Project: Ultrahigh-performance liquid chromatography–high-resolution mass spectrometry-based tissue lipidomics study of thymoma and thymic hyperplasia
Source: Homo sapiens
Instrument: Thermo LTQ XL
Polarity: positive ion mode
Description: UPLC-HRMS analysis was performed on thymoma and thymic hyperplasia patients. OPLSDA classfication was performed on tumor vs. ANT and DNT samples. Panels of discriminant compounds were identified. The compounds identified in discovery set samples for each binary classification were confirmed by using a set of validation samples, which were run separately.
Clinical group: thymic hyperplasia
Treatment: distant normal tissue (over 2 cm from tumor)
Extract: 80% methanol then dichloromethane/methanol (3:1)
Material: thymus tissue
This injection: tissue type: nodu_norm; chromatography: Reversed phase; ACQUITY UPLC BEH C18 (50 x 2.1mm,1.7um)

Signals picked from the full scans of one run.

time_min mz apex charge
11.09 429.459 4.0e3 -
11.11 428.391 4.0e3 -
11.11 286.238 3.0e3 -
11.11 436.349 2.9e3 -
11.14 118.122 3.4e3 -
11.16 200.168 4.5e3 -
11.18 117.146 3.4e3 -
11.19 644.596 5.5e3 1
11.19 384.367 3.6e3 -
11.19 429.365 2.9e3 -
11.23 731.566 2.9e3 -
11.23 458.402 2.7e3 -
11.25 198.291 8.1e3 -
11.25 213.005 3.9e3 -
11.26 814.631 3.3e4 -
11.26 198.294 8.3e3 -
11.26 385.341 5.3e3 -
11.26 385.360 3.3e3 -
11.26 121.123 3.2e3 -
11.26 158.118 3.0e3 -
11.26 168.016 3.0e3 -
11.28 816.636 4.4e3 -
11.28 181.101 3.1e3 -
11.28 788.660 2.9e3 -
11.28 789.664 2.6e3 -
11.33 146.117 3.1e3 -
11.35 429.373 4.0e3 -
11.37 200.165 6.7e3 -
11.37 110.060 5.0e3 -
11.37 816.644 3.4e3 -
11.37 212.149 3.2e3 -
11.40 157.134 7.1e3 -
11.42 198.300 7.1e3 -
11.42 200.167 5.5e3 -
11.42 385.337 3.6e3 -
11.42 300.202 2.9e3 -
11.42 130.122 2.7e3 -
11.44 122.096 1.9e4 -
11.44 572.441 2.9e3 -
11.46 788.653 3.1e3 -
11.47 384.338 1.4e4 -
11.47 184.073 3.9e3 -
11.47 113.071 2.7e3 -
11.51 152.071 3.4e3 -
11.53 565.565 1.3e4 1
11.53 680.581 1.2e4 1
11.53 766.573 3.3e3 -
11.54 652.550 9.0e3 -
11.56 815.633 1.5e4 -
11.56 610.623 1.2e4 1
11.58 100.112 6.5e3 -
11.58 716.557 5.6e3 -
11.58 209.154 3.8e3 -
11.60 384.335 1.6e4 -
11.60 198.293 8.2e3 -
11.60 430.421 3.5e3 -
11.60 430.397 3.3e3 -
11.60 436.349 3.1e3 -
11.61 174.055 2.9e3 -
11.61 151.061 2.8e3 -
11.63 772.582 5.2e3 1
11.63 429.444 4.7e3 -
11.63 339.332 3.5e3 -
11.65 338.327 6.7e3 -
11.65 145.017 3.8e3 -
11.65 385.361 3.4e3 -
11.67 200.171 5.3e3 -
11.69 756.633 2.9e3 -
11.70 103.111 3.9e4 1
11.70 429.392 8.1e3 -
11.70 429.425 6.3e3 -
11.72 191.086 4.7e3 -
11.72 385.342 3.8e3 -
11.77 198.295 7.7e3 -
11.79 384.321 3.1e3 -
11.79 966.206 2.7e3 -
11.81 429.430 6.1e3 -
11.81 184.181 3.6e3 -
11.81 393.291 2.9e3 -
11.81 339.337 2.7e3 -
11.81 423.309 2.6e3 -
11.83 157.134 7.2e3 -
11.83 385.361 3.3e3 -
11.84 193.974 4.2e3 -
11.84 744.589 3.2e3 -
11.86 125.986 3.2e4 -
11.86 429.425 6.8e3 -
11.86 200.164 4.6e3 -
11.88 125.071 4.7e3 -
11.91 156.138 3.0e3 -
11.91 139.058 3.0e3 -
11.91 279.094 3.0e3 -
11.93 338.328 5.0e3 1
11.93 432.237 3.4e3 -
11.93 240.181 3.0e3 -
12.00 175.164 6.5e3 -
12.00 146.117 3.8e3 -
12.00 429.384 3.7e3 -
12.00 145.017 3.1e3 -
12.02 384.338 9.9e3 -
12.02 168.123 5.9e3 -
12.02 384.331 5.3e3 -
12.02 429.429 3.9e3 -
12.02 161.071 3.7e3 -
12.04 680.581 1.3e4 1
12.04 652.549 9.6e3 -
12.06 117.138 4.5e3 -
12.09 384.336 1.2e4 -
12.09 429.393 9.9e3 1
12.09 200.167 5.7e3 -
12.09 385.360 4.0e3 -
12.09 430.421 3.7e3 -
12.11 198.295 7.3e3 -
12.11 200.165 5.3e3 -
12.11 384.366 5.1e3 -
12.11 653.553 3.4e3 -
12.13 746.603 6.1e3 1
12.15 385.337 2.7e3 -
12.16 139.050 3.9e3 -
12.16 187.047 3.8e3 -
12.20 384.322 4.4e3 -
12.20 762.227 2.7e3 -
12.24 144.102 4.6e3 -
12.24 385.342 3.5e3 -
12.25 453.387 2.6e3 -
12.27 430.398 3.8e3 -
12.27 786.251 3.1e3 -
12.29 732.613 2.6e4 1
12.29 772.620 2.1e4 -
12.29 182.165 9.2e3 -
12.29 385.339 4.9e3 -
12.29 200.170 3.4e3 -
12.29 156.150 3.2e3 -
12.29 429.367 2.7e3 -
12.31 831.693 2.7e3 1
12.32 761.219 7.0e3 1
12.32 787.256 2.7e3 -
12.34 704.582 1.5e4 1
12.34 384.374 3.6e3 -
12.34 800.658 3.1e3 -
12.36 198.292 7.5e3 -
12.38 429.395 1.2e4 -
12.38 338.318 2.7e3 -
12.40 773.651 9.9e3 1
12.40 429.422 9.1e3 -
12.40 773.623 8.6e3 1
12.40 678.565 5.5e3 1
12.40 151.062 3.3e3 -
12.41 429.418 1.2e4 -
12.41 338.330 5.3e3 -
12.41 152.071 4.9e3 -
12.41 231.117 4.4e3 -
12.43 706.596 9.4e3 1
12.43 119.089 3.4e3 -
12.43 428.384 2.7e3 -
12.45 130.122 3.1e3 -
12.47 195.123 5.6e3 -
12.47 110.060 5.0e3 -
12.50 237.112 5.0e3 -
12.52 139.123 1.1e4 -
12.52 270.207 3.5e3 -
12.54 157.134 9.9e3 -
12.56 384.337 1.4e4 1
12.56 760.220 4.2e3 -
12.57 200.164 5.8e3 -
12.57 384.366 4.1e3 -
12.57 802.629 3.9e3 -
12.57 430.398 3.4e3 -
12.59 384.333 9.3e3 -
12.59 384.323 4.4e3 -
12.61 130.086 5.1e3 -
12.61 429.434 4.6e3 -
12.61 110.008 2.7e3 -
12.65 385.362 2.9e3 -
12.66 409.017 4.4e3 -
12.66 844.684 3.3e3 1
12.66 294.982 2.9e3 -
12.66 429.448 2.7e3 -
12.66 429.441 2.6e3 -
12.68 799.667 1.4e4 -
12.68 102.132 4.0e3 -
12.68 429.427 3.9e3 -
12.70 198.297 7.6e3 -
12.70 966.120 2.7e3 -
12.72 333.335 2.8e3 -
12.74 130.159 2.8e4 -
12.74 749.623 8.3e3 1
12.75 200.166 6.0e3 -
12.75 429.367 3.0e3 -
12.77 586.540 2.6e3 -
12.79 748.620 1.7e4 -
12.79 800.670 7.4e3 -
12.81 690.601 8.0e3 1
12.81 198.296 8.0e3 -
12.81 109.076 6.9e3 -
12.81 286.927 5.2e3 -
12.81 141.138 2.7e3 -
12.82 662.571 1.9e4 1
12.82 782.605 3.6e3 1
12.84 145.017 3.7e3 -
12.84 728.574 3.7e3 -
12.84 338.319 3.1e3 -
12.86 103.123 3.5e4 -
12.86 338.334 3.7e3 -
12.86 436.349 3.1e3 -
12.88 123.091 5.5e3 -
12.88 800.651 3.2e3 -
12.88 756.612 2.7e3 1
12.90 617.510 5.9e3 1
12.93 824.650 4.1e3 1
12.95 612.556 4.0e4 1
12.95 640.587 2.3e4 1
12.95 633.484 3.2e3 1
12.95 458.403 3.1e3 -
12.97 100.075 5.5e3 -
12.97 494.528 3.7e3 -
12.98 774.636 1.2e4 1
13.02 429.436 3.0e3 -
13.04 966.122 2.8e3 -
13.06 161.071 4.7e3 -
13.07 638.571 3.5e4 1
13.07 643.526 3.2e3 -
13.09 666.602 1.3e4 1
13.09 384.336 1.0e4 -
13.09 704.558 3.8e3 -
13.09 124.039 3.0e3 -
13.09 659.499 2.9e3 -
13.11 429.377 6.0e3 -
13.11 877.686 2.8e3 -
13.13 128.070 2.8e3 -
13.15 125.107 2.5e4 -
13.15 116.081 6.1e3 -
13.15 141.113 5.7e3 -
13.20 125.986 3.2e4 -
13.20 781.592 1.0e4 1
13.20 384.369 4.6e3 -
13.20 429.378 4.0e3 -
13.20 385.343 3.6e3 -
13.22 200.166 5.9e3 -
13.22 876.683 5.5e3 -
13.22 806.604 3.4e3 -
13.22 385.361 3.0e3 -
13.23 731.578 3.9e4 -
13.23 104.107 2.8e4 -
13.23 429.396 1.4e4 -
13.23 429.418 1.1e4 1
13.23 338.329 5.7e3 -
13.23 212.150 2.8e3 -
13.25 828.690 3.8e3 1
13.27 139.050 4.6e3 -
13.29 429.364 4.6e3 -
13.31 732.579 7.8e3 -
13.31 227.164 7.2e3 -
13.31 200.164 6.1e3 -
13.31 385.339 3.8e3 -
13.31 166.086 3.0e3 -
13.32 623.644 8.8e3 1
13.34 160.181 2.8e3 -
13.34 436.349 2.8e3 -
13.36 113.071 4.0e3 -
13.39 133.105 3.4e3 -
13.39 346.906 2.8e3 -
13.41 579.589 1.4e4 1
13.43 384.335 1.3e4 1
13.43 429.393 8.4e3 1
13.43 388.253 2.9e3 -
13.43 344.228 2.7e3 -
13.47 152.071 3.2e3 -
13.48 802.675 3.1e3 -
13.50 171.992 6.4e3 -
13.50 240.181 3.1e3 -
13.52 338.330 6.5e3 -
13.52 429.348 3.4e3 -
13.54 338.335 4.6e3 -
13.57 338.319 2.8e3 -
13.57 664.587 2.8e3 -
13.57 184.181 2.6e3 -
13.59 638.571 2.3e4 1
13.59 161.107 3.1e3 -
13.59 192.138 2.8e3 -
13.61 181.101 2.8e3 -
13.63 666.601 8.4e3 -
13.64 756.600 3.0e3 -
13.68 294.982 2.7e3 -
13.72 152.947 2.7e3 -
13.75 129.102 3.4e3 -
13.77 200.165 5.9e3 -
13.80 429.357 4.2e3 -
13.80 151.061 3.2e3 -
13.82 200.163 7.8e3 -
13.84 384.331 8.8e3 -
13.84 768.696 4.5e3 -
13.84 428.392 4.0e3 -
13.86 384.335 1.4e4 -
13.86 198.298 8.6e3 -
13.86 231.971 2.7e3 -
13.87 221.061 4.2e3 -
13.87 431.419 3.4e3 -
13.87 296.186 3.1e3 -
13.89 800.645 5.1e3 -
13.89 339.333 5.1e3 -
13.89 728.568 3.6e3 -
13.89 853.686 3.4e3 -
13.89 384.401 3.4e3 -
13.89 455.420 2.6e3 -
13.91 756.589 1.7e4 1
13.91 429.391 1.4e4 -
13.91 457.399 7.9e3 -
13.91 639.639 7.0e3 1
13.91 576.573 4.8e3 -
13.91 229.199 3.7e3 -
13.91 787.600 3.3e3 -
13.91 429.344 2.9e3 -
13.91 813.650 2.8e3 -
13.92 384.336 1.9e4 1
13.92 384.325 9.7e3 -
13.92 787.696 9.0e3 -
13.92 384.365 7.4e3 -
13.92 429.382 6.1e3 -
13.92 429.425 5.7e3 -
13.92 647.477 3.9e3 -
13.92 704.581 3.6e3 -
13.92 787.605 3.4e3 -
13.92 384.391 3.2e3 -
13.92 352.321 2.8e3 -
13.94 200.164 7.5e3 -
13.94 788.631 5.1e3 -
13.94 852.682 4.3e3 -
13.94 732.610 3.6e3 -
13.94 628.601 3.6e3 -
13.96 790.631 2.0e4 1
13.96 356.352 1.2e4 1
13.96 691.670 1.2e4 1
13.96 768.688 9.7e3 -
13.96 817.649 9.6e3 -
13.96 826.675 3.9e3 1
13.96 431.383 3.7e3 -
13.96 131.118 3.7e3 -
13.96 384.309 3.6e3 -
13.96 630.617 3.4e3 -
13.96 808.620 3.3e3 -
13.96 384.385 2.9e3 -
13.96 750.406 2.8e3 -
13.97 579.589 7.6e3 -
13.97 338.328 6.7e3 -
13.97 790.645 6.2e3 -
13.97 809.647 5.5e3 -
13.97 857.630 4.8e3 1
13.97 111.055 4.8e3 -
13.97 732.578 4.2e3 -
13.97 966.062 3.8e3 -
13.97 618.281 3.1e3 -
13.97 436.349 2.8e3 -
13.99 628.550 8.8e3 -
13.99 787.636 6.9e3 1
13.99 284.331 4.7e3 -
13.99 428.388 4.4e3 -
13.99 401.409 4.2e3 -
14.01 198.295 1.1e4 -
14.01 656.581 9.8e3 1
14.01 800.658 6.4e3 -
14.01 429.372 5.3e3 -
14.01 471.414 5.0e3 -
14.01 818.652 3.2e3 -
14.01 787.616 3.0e3 -
14.01 787.738 2.8e3 -
14.01 471.451 2.8e3 -
14.02 839.698 4.9e3 1
14.02 429.439 3.6e3 -
14.02 792.639 2.6e3 -
14.04 431.411 4.0e4 -
14.04 665.655 1.7e4 1
14.04 816.646 1.6e4 -
14.04 642.579 4.1e3 -
14.04 813.718 4.0e3 -
14.04 664.586 3.7e3 -
14.04 604.602 2.7e3 -
14.06 654.566 3.0e4 -
14.06 682.597 2.4e4 1
14.06 602.586 9.5e3 -
14.06 384.368 8.8e3 -
14.06 809.658 3.6e3 -
14.06 107.352 3.3e3 -
14.06 659.520 3.1e3 -
14.06 875.578 3.0e3 -
14.07 384.337 2.3e4 1
14.07 429.417 2.1e4 1
14.07 385.360 6.3e3 -
14.07 813.659 4.4e3 -
14.07 883.647 3.5e3 -
14.07 629.554 3.3e3 -
14.09 767.686 1.9e4 -
14.09 426.320 4.4e3 -
14.09 265.144 3.2e3 -
14.11 198.296 1.1e4 -
14.11 655.569 9.1e3 -
14.11 603.587 5.1e3 -
14.11 384.376 5.1e3 -
14.11 383.400 4.7e3 -
14.11 1046.798 4.0e3 1
